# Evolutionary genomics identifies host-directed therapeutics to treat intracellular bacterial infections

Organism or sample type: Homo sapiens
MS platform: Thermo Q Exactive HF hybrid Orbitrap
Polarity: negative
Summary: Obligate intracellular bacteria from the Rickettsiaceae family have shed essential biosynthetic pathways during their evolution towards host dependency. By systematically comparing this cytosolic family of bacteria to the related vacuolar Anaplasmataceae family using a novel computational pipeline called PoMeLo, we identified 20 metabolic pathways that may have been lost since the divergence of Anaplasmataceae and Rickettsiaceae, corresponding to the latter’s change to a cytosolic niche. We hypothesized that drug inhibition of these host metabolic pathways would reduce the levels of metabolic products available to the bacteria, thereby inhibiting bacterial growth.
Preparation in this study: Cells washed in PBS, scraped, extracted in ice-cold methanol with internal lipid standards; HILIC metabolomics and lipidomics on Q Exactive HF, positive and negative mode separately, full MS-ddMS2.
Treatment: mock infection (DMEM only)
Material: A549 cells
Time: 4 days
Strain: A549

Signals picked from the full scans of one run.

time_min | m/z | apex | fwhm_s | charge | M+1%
6.30 | 906.6372 | 4.5e5 | 5 | - | -
6.30 | 883.6279 | 4.1e5 | 6 | - | -
6.30 | 802.5615 | 3.7e5 | 7 | 1 | 54
6.30 | 782.3736 | 3.4e5 | 4 | 1 | 43
6.30 | 1562.2121 | 3.2e5 | 5 | 1 | 109
6.30 | 539.5240 | 1.8e5 | 4 | - | -
6.30 | 1129.7597 | 1.8e5 | 2 | - | -
6.31 | 780.5561 | 1.0e6 | 6 | 1 | 60
6.31 | 818.5780 | 5.3e5 | 6 | 1 | 45
6.31 | 768.3579 | 2.6e5 | 4 | 1 | 50
6.31 | 705.5285 | 2.4e5 | 4 | - | -
6.32 | 610.5425 | 9.3e5 | 4 | 1 | 38
6.32 | 585.5303 | 4.9e5 | 5 | - | -
6.32 | 760.5146 | 3.4e5 | 8 | 1 | 55
6.32 | 1289.8466 | 3.2e5 | 5 | 1 | 95
6.32 | 704.5249 | 2.9e5 | 4 | - | -
6.32 | 1149.2713 | 2.7e5 | 4 | - | -
6.32 | 762.9643 | 2.3e5 | 4 | 2 | 130
6.32 | 885.6737 | 2.0e5 | 4 | 1 | 57
6.32 | 586.4982 | 1.9e5 | 3 | - | -
6.33 | 613.5172 | 4.7e5 | 3 | 1 | 48
6.33 | 756.5907 | 2.8e5 | 9 | - | -
6.33 | 812.5460 | 2.8e5 | 5 | - | -
6.33 | 1240.0576 | 2.2e5 | 2 | 1 | 81
6.33 | 601.5173 | 9.5e5 | 4 | 1 | 40
6.33 | 1446.1304 | 6.8e5 | 5 | 1 | 91
6.33 | 1468.9174 | 6.5e5 | 5 | 1 | 38
6.33 | 574.4978 | 3.6e5 | 3 | - | -
6.33 | 593.5299 | 2.6e5 | 7 | 1 | 34
6.34 | 813.6144 | 1.2e6 | 6 | - | -
6.34 | 866.6310 | 4.6e5 | 4 | 1 | 63
6.34 | 837.6146 | 3.2e5 | 4 | - | -
6.34 | 353.2003 | 2.0e5 | 7 | - | -
6.34 | 1444.0755 | 1.8e5 | 6 | - | -
6.35 | 1472.1451 | 1.0e6 | 4 | 1 | 98
6.35 | 325.1843 | 7.5e5 | 8 | - | -
6.35 | 880.6458 | 6.7e5 | 5 | 1 | 55
6.35 | 339.2001 | 4.3e5 | 11 | - | -
6.36 | 821.2845 | 7.3e5 | 4 | 1 | 34
6.36 | 794.2653 | 6.5e5 | 4 | 1 | 39
6.36 | 1032.8047 | 2.7e5 | 6 | - | -
6.36 | 578.5169 | 2.3e5 | 4 | - | -
6.36 | 265.1480 | 5.9e5 | 8 | 1 | 20
6.36 | 700.1972 | 3.5e5 | 4 | - | -
6.36 | 782.5323 | 3.5e5 | 5 | 1 | 62
6.36 | 885.5823 | 2.3e5 | 7 | - | -
6.37 | 592.5318 | 3.8e5 | 4 | - | -
6.37 | 701.6049 | 3.3e5 | 3 | - | -
6.37 | 700.8575 | 3.2e5 | 4 | - | -
6.37 | 1432.0793 | 2.8e5 | 3 | 1 | 101
6.38 | 311.1687 | 9.4e5 | 8 | - | -
6.38 | 685.5061 | 7.1e5 | 6 | 1 | 47
6.38 | 801.2952 | 5.8e5 | 5 | 1 | 26
6.38 | 1522.1590 | 5.4e5 | 6 | 1 | 100
6.38 | 682.5065 | 4.4e5 | 4 | - | -
6.38 | 297.1530 | 2.9e5 | 7 | - | -
6.38 | 700.8806 | 2.5e5 | 4 | 1 | 57
6.38 | 701.5906 | 2.0e5 | 3 | - | -
6.39 | 301.7869 | 5.9e5 | 4 | - | -
6.39 | 1471.0980 | 3.2e5 | 5 | - | -
6.39 | 1445.0797 | 2.3e5 | 6 | - | -
6.39 | 768.5227 | 2.0e5 | 4 | - | -
6.39 | 1033.8087 | 1.8e5 | 5 | - | -
6.39 | 699.5228 | 1.0e6 | 4 | - | -
6.39 | 493.3594 | 2.8e5 | 16 | - | -
6.39 | 890.6398 | 2.5e5 | 4 | - | -
6.39 | 763.5247 | 2.4e5 | 5 | - | -
6.39 | 908.6416 | 2.0e5 | 15 | - | -
6.39 | 833.5523 | 2.0e5 | 4 | - | -
6.40 | 676.5286 | 6.7e5 | 6 | 1 | 61
6.40 | 1505.1077 | 3.8e5 | 4 | - | -
6.40 | 650.5099 | 3.5e5 | 4 | - | -
6.40 | 884.6379 | 3.0e5 | 11 | - | -
6.40 | 1082.8197 | 2.8e5 | 4 | 1 | 72
6.40 | 736.3680 | 2.5e5 | 4 | - | -
6.40 | 441.3951 | 2.4e5 | 5 | - | -
6.40 | 636.4942 | 2.1e5 | 4 | - | -
6.41 | 750.9327 | 3.1e5 | 3 | - | -
6.41 | 1494.0919 | 2.9e5 | 6 | 1 | 103
6.41 | 1563.1561 | 2.9e5 | 4 | - | -
6.41 | 813.5439 | 2.7e5 | 7 | - | -
6.41 | 1499.1599 | 2.7e5 | 11 | - | -
6.41 | 935.5978 | 2.5e5 | 4 | 1 | 85
6.41 | 654.5408 | 2.3e5 | 28 | - | -
6.41 | 359.1536 | 2.2e5 | 18 | - | -
6.41 | 465.3255 | 2.0e5 | 14 | - | -
6.41 | 1482.0951 | 1.9e5 | 4 | 1 | 126
6.41 | 697.4401 | 1.9e5 | 8 | - | -
6.41 | 1502.0938 | 1.6e6 | 4 | 1 | 89
6.41 | 1428.0808 | 4.8e5 | 6 | 1 | 105
6.41 | 1520.1090 | 3.6e5 | 5 | - | -
6.41 | 1470.0970 | 3.4e5 | 6 | - | -
6.41 | 793.6159 | 2.8e5 | 4 | - | -
6.41 | 1101.7176 | 2.4e5 | 8 | - | -
6.41 | 1548.1710 | 2.1e5 | 3 | - | -
6.41 | 1456.1002 | 1.9e5 | 9 | - | -
6.42 | 770.5625 | 1.2e6 | 8 | 1 | 19
6.42 | 832.5486 | 4.2e5 | 5 | - | -
6.42 | 853.6102 | 3.6e5 | 4 | - | -
6.43 | 856.6463 | 1.2e6 | 5 | 1 | 62
6.43 | 780.5558 | 1.1e6 | 5 | - | -
6.43 | 674.3507 | 9.4e5 | 4 | 1 | 41
6.43 | 1478.0957 | 8.7e5 | 4 | 1 | 106
6.43 | 1562.1539 | 4.5e5 | 4 | - | -
6.43 | 778.6002 | 3.8e5 | 6 | 1 | 73
6.43 | 1564.1612 | 2.2e5 | 4 | - | -
6.44 | 829.6497 | 8.2e5 | 5 | - | -
6.44 | 803.6316 | 5.8e5 | 4 | - | -
6.44 | 1512.1342 | 5.3e5 | 4 | 1 | 97
6.44 | 1521.1127 | 3.6e5 | 5 | - | -
6.44 | 898.6475 | 2.3e5 | 5 | - | -
6.44 | 1462.1256 | 1.9e5 | 4 | - | -
6.45 | 711.5220 | 8.5e5 | 6 | 1 | 57
6.45 | 301.7898 | 7.0e5 | 6 | - | -
6.45 | 843.6661 | 1.5e6 | 5 | 1 | 49
6.45 | 842.6316 | 9.0e5 | 8 | - | -
6.45 | 817.6485 | 8.3e5 | 4 | 1 | 47
6.45 | 708.5220 | 4.2e5 | 4 | 1 | 63
6.45 | 338.1976 | 2.7e5 | 13 | - | -
6.45 | 879.6306 | 2.0e5 | 6 | - | -
6.46 | 1488.1381 | 4.2e5 | 5 | 1 | 86
6.46 | 810.4058 | 3.5e5 | 4 | 1 | 40
6.46 | 1538.1490 | 3.4e5 | 8 | 1 | 128
6.46 | 796.3885 | 3.1e5 | 4 | - | -
6.46 | 746.5716 | 2.1e5 | 3 | - | -
6.47 | 756.5562 | 1.7e6 | 8 | 1 | 47
6.47 | 803.5939 | 8.2e5 | 5 | - | -
6.47 | 812.3839 | 3.6e5 | 4 | 1 | 50
6.47 | 922.6561 | 2.4e5 | 12 | 1 | 67
6.47 | 734.3724 | 1.1e6 | 4 | 1 | 29
6.47 | 826.3995 | 3.9e5 | 4 | 1 | 49
6.47 | 878.6297 | 2.8e5 | 4 | - | -
6.48 | 223.0280 | 4.9e5 | 4 | - | -
6.48 | 1594.2019 | 2.6e5 | 3 | 1 | 75
6.48 | 606.3775 | 1.8e5 | 4 | - | -
6.48 | 751.3623 | 1.8e5 | 3 | - | -
6.49 | 748.3882 | 1.2e6 | 4 | 1 | 41
6.49 | 301.7964 | 3.1e5 | 4 | - | -
6.49 | 239.0596 | 3.1e5 | 4 | - | -
6.49 | 731.3720 | 2.4e5 | 4 | - | -
6.49 | 1100.2755 | 2.0e5 | 3 | - | -
6.49 | 809.6026 | 1.9e5 | 5 | - | -
6.50 | 704.5522 | 7.6e5 | 6 | - | -
6.50 | 1514.1519 | 5.6e5 | 9 | 1 | 108
6.50 | 1490.1498 | 3.3e5 | 5 | 1 | 90
6.50 | 752.3634 | 1.9e5 | 4 | - | -
6.50 | 688.5284 | 2.7e5 | 4 | - | -
6.50 | 599.4904 | 2.1e5 | 5 | - | -
6.51 | 914.6129 | 3.7e5 | 8 | 1 | 62
6.51 | 741.5629 | 2.0e5 | 8 | - | -
6.52 | 928.6291 | 3.6e5 | 8 | - | -
6.52 | 919.6303 | 1.9e5 | 7 | - | -
6.53 | 1540.1651 | 4.2e5 | 7 | 1 | 92
6.53 | 1516.1640 | 3.6e5 | 6 | 1 | 62
6.53 | 852.6612 | 3.3e5 | 5 | 1 | 58
6.53 | 501.4323 | 1.9e5 | 4 | - | -
6.53 | 772.5865 | 7.6e5 | 6 | 1 | 50
6.53 | 301.7875 | 4.3e5 | 5 | - | -
6.53 | 795.6354 | 2.1e5 | 7 | - | -
6.53 | 849.5984 | 2.1e5 | 8 | - | -
6.54 | 852.4508 | 2.5e5 | 7 | 1 | 51
6.55 | 929.6309 | 2.0e5 | 8 | - | -
6.56 | 866.4669 | 2.9e5 | 7 | 1 | 65
6.56 | 822.5813 | 2.2e5 | 6 | - | -
6.56 | 796.5790 | 5.0e5 | 10 | - | -
6.56 | 393.3740 | 1.8e5 | 4 | - | -
6.58 | 1556.1639 | 1.7e6 | 4 | 1 | 106
6.58 | 675.5216 | 1.0e6 | 5 | - | -
6.58 | 661.5057 | 6.1e5 | 5 | 1 | 45
6.58 | 611.4901 | 1.0e6 | 8 | 1 | 42
6.58 | 658.5071 | 3.5e5 | 4 | 1 | 53
6.58 | 657.5109 | 2.1e5 | 5 | - | -
6.58 | 302.0887 | 1.9e5 | 11 | - | -
6.59 | 608.4905 | 5.7e5 | 5 | 1 | 35
6.59 | 866.6307 | 2.9e5 | 11 | 1 | 66
6.59 | 522.5257 | 2.4e5 | 4 | - | -
6.59 | 768.1611 | 1.9e5 | 5 | 1 | 56
6.59 | 836.5445 | 1.9e5 | 4 | - | -
6.60 | 1538.1168 | 7.0e5 | 4 | 1 | 95
6.60 | 636.5182 | 2.3e5 | 12 | - | -
6.60 | 769.4775 | 1.9e5 | 4 | - | -
6.61 | 1582.1790 | 6.3e5 | 4 | 1 | 98
6.61 | 850.5598 | 4.3e5 | 4 | 1 | 60
6.61 | 1496.1068 | 2.3e5 | 4 | 1 | 102
6.61 | 1480.9266 | 2.0e5 | 4 | - | -
6.61 | 720.3363 | 2.0e5 | 6 | - | -
6.62 | 1566.1825 | 2.5e5 | 7 | 1 | 130
6.63 | 764.5609 | 1.2e6 | 7 | 1 | 54
6.64 | 818.6295 | 1.2e6 | 6 | 1 | 46
6.64 | 585.5221 | 1.2e6 | 3 | 1 | 40
6.64 | 1163.7515 | 4.4e5 | 5 | 1 | 70
6.64 | 558.5027 | 2.9e5 | 3 | - | -
6.64 | 685.5257 | 2.7e5 | 6 | - | -
6.64 | 839.6301 | 2.6e5 | 5 | - | -
6.64 | 843.5950 | 5.9e5 | 5 | - | -
6.64 | 817.5809 | 4.0e5 | 6 | - | -
6.64 | 309.1740 | 3.2e5 | 4 | - | -
6.64 | 297.1531 | 3.0e5 | 6 | - | -
6.64 | 704.5119 | 2.8e5 | 4 | 1 | 36
6.64 | 628.4816 | 2.8e5 | 4 | - | -
6.64 | 760.5148 | 2.6e5 | 5 | - | -
6.64 | 581.3723 | 2.5e5 | 4 | 2 | 56
6.64 | 954.6437 | 2.5e5 | 4 | - | -
6.64 | 1533.1670 | 2.5e5 | 5 | 1 | 50
6.64 | 353.2002 | 2.2e5 | 4 | - | -
6.65 | 830.6306 | 1.2e6 | 5 | 1 | 53
6.65 | 638.5091 | 1.2e6 | 10 | - | -
6.65 | 724.3311 | 1.2e6 | 5 | 1 | 37
6.65 | 311.1688 | 8.0e5 | 5 | 1 | 23
6.65 | 265.1480 | 7.8e5 | 4 | - | -
6.65 | 714.3026 | 5.4e5 | 4 | 1 | 31
6.65 | 896.6415 | 4.9e5 | 6 | 1 | 64
6.65 | 786.5307 | 2.2e5 | 4 | - | -
6.65 | 922.6560 | 2.1e5 | 8 | - | -
6.66 | 898.6564 | 1.5e6 | 11 | 1 | 51
6.66 | 600.5140 | 1.5e6 | 4 | 1 | 45
6.66 | 687.5215 | 1.4e6 | 4 | 1 | 47
6.66 | 884.6384 | 1.2e6 | 10 | 1 | 60
6.66 | 816.6146 | 7.8e5 | 4 | 1 | 58
6.66 | 325.1843 | 7.5e5 | 4 | 1 | 20
6.66 | 301.7909 | 5.9e5 | 9 | - | -
6.66 | 820.5867 | 5.3e5 | 4 | - | -
6.66 | 880.6449 | 4.6e5 | 12 | - | -
6.66 | 1277.8464 | 3.8e5 | 4 | 1 | 74
6.66 | 1590.1782 | 3.3e5 | 4 | 1 | 94
6.66 | 598.5173 | 3.0e5 | 5 | 1 | 35
6.66 | 655.4991 | 2.6e5 | 4 | - | -
6.66 | 940.6280 | 2.3e5 | 4 | 1 | 62
6.66 | 629.4790 | 2.2e5 | 4 | - | -
6.66 | 796.6338 | 2.1e5 | 8 | - | -
6.66 | 1189.7681 | 1.9e5 | 3 | 1 | 70
6.66 | 780.5743 | 1.9e5 | 3 | - | -
6.67 | 855.6675 | 1.5e6 | 6 | - | -
6.67 | 634.5061 | 1.2e6 | 9 | 1 | 36
6.67 | 564.5363 | 7.4e5 | 5 | - | -
6.67 | 868.6472 | 6.8e5 | 5 | - | -
6.67 | 883.6670 | 6.8e5 | 4 | - | -
6.67 | 684.5227 | 6.3e5 | 5 | - | -
6.67 | 1532.1627 | 3.2e5 | 6 | - | -
6.67 | 887.5683 | 1.8e5 | 8 | - | -
6.67 | 855.6250 | 9.4e5 | 12 | - | -
6.67 | 1559.1831 | 6.5e5 | 3 | 1 | 49
6.67 | 1310.0975 | 5.1e5 | 3 | 1 | 77
6.67 | 1522.1203 | 4.4e5 | 5 | 1 | 89
6.67 | 608.5457 | 3.9e5 | 4 | - | -
6.68 | 1542.1824 | 3.7e5 | 5 | - | -
6.68 | 721.3329 | 3.3e5 | 6 | - | -
6.69 | 826.5604 | 9.4e5 | 8 | - | -
6.69 | 1555.2160 | 4.3e5 | 5 | - | -
6.69 | 807.5516 | 4.0e5 | 7 | - | -
6.69 | 367.3580 | 3.6e5 | 19 | - | -
6.69 | 612.5488 | 2.0e5 | 5 | - | -
6.69 | 828.5672 | 1.8e5 | 7 | - | -
6.70 | 854.6300 | 1.7e6 | 6 | - | -
6.70 | 607.5432 | 1.4e6 | 4 | - | -
6.70 | 840.6150 | 1.2e6 | 6 | 1 | 58
6.70 | 809.3855 | 4.7e5 | 5 | - | -
6.70 | 744.1859 | 4.2e5 | 4 | - | -
6.70 | 626.5649 | 3.6e5 | 5 | - | -
6.70 | 852.6612 | 3.1e5 | 5 | 1 | 63
6.70 | 1540.1616 | 3.1e5 | 7 | - | -
6.70 | 881.6445 | 2.9e5 | 6 | - | -
6.70 | 1568.1960 | 2.4e5 | 8 | 1 | 59
6.70 | 837.6158 | 2.4e5 | 4 | - | -
6.70 | 744.9088 | 2.4e5 | 4 | - | -
6.70 | 1586.2018 | 2.1e5 | 4 | - | -
6.70 | 1499.1257 | 1.3e6 | 6 | 1 | 50
6.70 | 416.0222 | 3.0e5 | 5 | - | -
6.70 | 418.3259 | 2.7e5 | 4 | - | -
6.70 | 1494.1294 | 2.2e5 | 4 | - | -
6.71 | 488.3781 | 8.3e5 | 4 | 1 | 34
6.71 | 608.5657 | 4.8e5 | 4 | 1 | 44
6.71 | 1556.2215 | 4.7e5 | 5 | 1 | 64
6.71 | 808.5546 | 1.9e5 | 7 | - | -
6.72 | 826.3990 | 1.1e6 | 4 | 1 | 37
6.72 | 812.3843 | 1.1e6 | 4 | 1 | 37
6.72 | 734.3723 | 3.7e5 | 3 | - | -
6.72 | 594.5474 | 3.1e5 | 5 | - | -
6.72 | 745.4583 | 2.2e5 | 8 | - | -
6.73 | 492.3624 | 1.0e6 | 42 | - | -
6.73 | 666.3646 | 7.3e5 | 4 | 1 | 34
6.73 | 653.5303 | 6.0e5 | 10 | - | -
6.73 | 344.1356 | 5.3e5 | 39 | - | -
6.73 | 450.3153 | 5.0e5 | 42 | - | -
6.73 | 744.9259 | 4.3e5 | 3 | 1 | 48
6.73 | 1512.1005 | 3.5e5 | 6 | 1 | 86
6.73 | 744.2101 | 2.2e5 | 3 | - | -
6.73 | 824.4202 | 2.0e5 | 3 | - | -
6.73 | 1498.1220 | 1.3e6 | 6 | - | -
6.73 | 829.6456 | 2.8e5 | 5 | - | -
6.73 | 838.4346 | 2.2e5 | 3 | - | -
6.73 | 1585.1935 | 1.9e5 | 14 | - | -
6.74 | 1493.1266 | 6.8e5 | 5 | - | -
6.74 | 812.5443 | 5.1e5 | 8 | 1 | 43
6.74 | 1076.8316 | 2.8e5 | 6 | 1 | 61
6.74 | 1501.1340 | 2.5e5 | 5 | - | -
6.75 | 843.6651 | 1.4e6 | 6 | - | -
6.75 | 1516.1341 | 5.6e5 | 5 | 1 | 83
6.75 | 827.5641 | 5.1e5 | 8 | - | -
6.75 | 581.5270 | 2.2e5 | 17 | - | -
6.75 | 819.6400 | 2.2e5 | 4 | 1 | 63
6.75 | 750.2814 | 1.9e5 | 6 | - | -
6.75 | 1524.1357 | 3.7e5 | 8 | 1 | 113
6.75 | 929.6086 | 2.2e5 | 7 | - | -
6.75 | 636.5585 | 2.1e5 | 5 | - | -
6.76 | 782.5713 | 1.3e6 | 6 | 1 | 49
6.76 | 650.5739 | 3.5e5 | 6 | - | -
6.76 | 1540.1355 | 1.8e5 | 3 | - | -
6.76 | 730.4403 | 1.8e5 | 14 | - | -
6.77 | 844.6621 | 7.6e5 | 5 | 1 | 37
6.77 | 654.4969 | 5.0e5 | 5 | 1 | 53
6.77 | 1543.2136 | 3.7e5 | 4 | 1 | 90
6.77 | 793.3898 | 2.8e5 | 4 | 1 | 36
6.78 | 810.4051 | 8.9e5 | 4 | 1 | 38
6.78 | 748.3668 | 6.8e5 | 5 | 1 | 34
6.78 | 840.6602 | 1.9e5 | 8 | 1 | 66
6.78 | 796.3889 | 9.8e5 | 4 | 1 | 36
6.78 | 653.5482 | 2.9e5 | 4 | - | -
6.78 | 875.6875 | 2.4e5 | 6 | 1 | 52
6.79 | 804.6167 | 1.2e6 | 4 | 1 | 48
6.79 | 889.7032 | 4.0e5 | 5 | 1 | 62
6.79 | 676.5896 | 1.8e5 | 5 | 1 | 69
6.80 | 740.5618 | 1.2e6 | 7 | - | -
6.80 | 790.5983 | 7.4e5 | 5 | 1 | 59
6.80 | 409.4053 | 5.6e5 | 5 | 1 | 28
6.80 | 869.6436 | 4.7e5 | 5 | - | -
6.80 | 925.6759 | 2.8e5 | 12 | - | -
6.80 | 906.6613 | 1.9e5 | 9 | 1 | 73
6.81 | 866.6749 | 3.5e5 | 4 | 1 | 58
6.81 | 910.6560 | 3.2e5 | 13 | - | -
6.81 | 882.6620 | 8.8e5 | 7 | 1 | 52
6.81 | 852.5758 | 2.4e5 | 6 | 1 | 57
6.82 | 898.6126 | 3.4e5 | 4 | - | -
6.82 | 1103.7337 | 2.4e5 | 6 | - | -
6.82 | 1516.1645 | 2.1e5 | 2 | - | -
6.83 | 924.6735 | 4.6e5 | 12 | - | -
6.83 | 732.5566 | 3.8e5 | 6 | 1 | 49
6.83 | 680.5126 | 3.2e5 | 6 | - | -
6.83 | 861.6426 | 3.1e5 | 12 | - | -
6.83 | 912.6309 | 3.1e5 | 5 | 1 | 55
6.84 | 741.5652 | 6.0e5 | 7 | - | -
6.84 | 847.6131 | 3.9e5 | 3 | - | -
6.84 | 1543.1910 | 3.0e5 | 4 | 1 | 63
6.84 | 911.6591 | 1.9e5 | 11 | - | -
6.84 | 813.6145 | 8.6e5 | 5 | 1 | 53
6.84 | 633.6201 | 2.8e5 | 6 | 1 | 51
6.84 | 839.6303 | 2.3e5 | 5 | - | -
6.84 | 365.3425 | 2.1e5 | 41 | - | -
6.84 | 899.6187 | 1.9e5 | 3 | - | -
6.85 | 1518.1812 | 2.1e5 | 7 | 1 | 95
6.85 | 1104.7362 | 2.0e5 | 5 | - | -
6.86 | 781.5949 | 6.6e5 | 7 | 1 | 18
6.86 | 873.6770 | 5.1e5 | 6 | 1 | 60
6.86 | 1129.7487 | 2.2e5 | 6 | - | -
6.86 | 874.6178 | 2.2e5 | 5 | - | -
6.86 | 669.5114 | 1.0e6 | 4 | 1 | 49
6.86 | 1524.1698 | 4.5e5 | 3 | 1 | 86
6.86 | 666.5115 | 3.3e5 | 5 | 1 | 56
6.86 | 888.6329 | 1.8e5 | 7 | 1 | 62
6.87 | 683.5269 | 1.3e6 | 5 | 1 | 53
6.87 | 883.6960 | 2.3e5 | 5 | 1 | 85
6.87 | 904.2886 | 2.2e5 | 5 | - | -
6.87 | 1578.2370 | 2.0e5 | 5 | 1 | 113
6.88 | 802.5769 | 5.9e5 | 6 | 1 | 59
6.88 | 854.4307 | 2.9e5 | 4 | 1 | 50
6.88 | 301.7869 | 2.0e5 | 2 | - | -
6.88 | 1555.2416 | 1.9e5 | 3 | - | -
6.89 | 886.6563 | 3.9e5 | 9 | - | -
6.89 | 858.6850 | 3.6e5 | 2 | - | -
6.89 | 840.4141 | 3.2e5 | 4 | 1 | 54
6.89 | 1317.1197 | 2.1e5 | 4 | 1 | 100
6.89 | 1500.1748 | 8.3e5 | 3 | 1 | 89
6.89 | 758.4285 | 4.1e5 | 5 | 1 | 38
6.89 | 734.3727 | 3.1e5 | 4 | 1 | 40
6.89 | 872.6949 | 2.8e5 | 5 | - | -
6.89 | 824.4209 | 2.3e5 | 5 | 1 | 39
6.89 | 748.3886 | 2.2e5 | 3 | - | -
6.90 | 789.6140 | 7.5e5 | 6 | 1 | 49
6.90 | 918.3045 | 4.5e5 | 4 | 1 | 36
6.90 | 1494.9421 | 3.8e5 | 7 | 1 | 93
6.90 | 695.5270 | 3.0e5 | 5 | 1 | 54
6.90 | 612.5594 | 2.7e5 | 5 | 1 | 41
6.90 | 710.5436 | 2.2e5 | 6 | - | -
6.90 | 732.5926 | 2.2e5 | 6 | 1 | 49
6.90 | 1532.1439 | 2.1e5 | 4 | 1 | 103
6.90 | 880.6464 | 1.8e5 | 5 | 1 | 89
6.91 | 861.6762 | 9.7e5 | 5 | 1 | 68
6.91 | 1506.1270 | 6.1e5 | 4 | 1 | 107
6.91 | 563.5526 | 3.5e5 | 5 | 1 | 41
6.91 | 709.5415 | 3.0e5 | 5 | - | -
6.91 | 629.5488 | 2.9e5 | 5 | 1 | 43
6.91 | 723.5364 | 2.2e5 | 5 | - | -
6.92 | 606.5592 | 1.7e6 | 4 | 1 | 37
6.92 | 847.6605 | 5.2e5 | 5 | 1 | 63
6.92 | 1179.7818 | 3.0e5 | 5 | 1 | 37
6.92 | 798.3686 | 3.0e5 | 5 | - | -
6.92 | 820.5491 | 2.3e5 | 5 | 1 | 53
6.92 | 784.3529 | 2.3e5 | 5 | 1 | 44
6.92 | 1552.1997 | 2.2e5 | 9 | 1 | 83
6.92 | 652.5643 | 2.1e5 | 5 | 1 | 41
